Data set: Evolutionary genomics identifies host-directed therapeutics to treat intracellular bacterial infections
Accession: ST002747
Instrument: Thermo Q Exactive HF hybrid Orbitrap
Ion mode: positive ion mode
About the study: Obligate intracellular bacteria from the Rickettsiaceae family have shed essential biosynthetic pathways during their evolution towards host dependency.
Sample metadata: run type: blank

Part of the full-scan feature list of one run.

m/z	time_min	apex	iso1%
508.3205	1.84	6.7e4	34
354.3361	1.85	1.5e5	27
617.3845	1.85	1.2e5	71
398.3741	1.85	1.0e5	37
595.3715	1.87	1.4e5	65
573.3586	1.87	1.3e5	68
551.8469	1.87	7.4e4	-
828.0714	1.88	7.6e4	36
372.3471	1.89	1.6e5	25
551.3453	1.90	1.2e5	29
300.2896	1.90	4.2e5	20
352.3208	1.90	2.7e5	23
1040.6306	1.90	7.7e4	77
333.2998	1.90	6.6e4	-
374.3028	1.91	1.6e5	-
529.3324	1.91	7.1e4	85
688.5206	1.91	1.4e5	39
732.5469	1.91	9.5e4	39
996.6040	1.92	1.0e5	-
952.5776	1.92	1.0e5	66
421.3287	1.92	6.8e4	-
286.3102	1.92	3.0e5	-
644.4945	1.93	2.0e5	43
997.6070	1.93	6.7e4	-
251.0467	1.93	1.9e5	15
450.2768	1.93	1.4e5	30
464.2925	1.93	1.3e5	29
908.5518	1.93	9.6e4	55
600.4678	1.94	3.0e5	35
864.5253	1.95	1.0e5	52
556.4415	1.95	4.0e5	37
776.4728	1.96	7.2e4	-
358.3314	1.97	9.7e4	28
407.3132	1.97	1.2e5	27
355.0964	1.98	8.4e4	-
820.4994	1.98	7.5e4	-
473.3447	1.98	6.8e4	-
407.3361	1.98	8.5e4	-
429.3188	1.99	8.7e4	-
363.3102	2.00	2.6e5	17
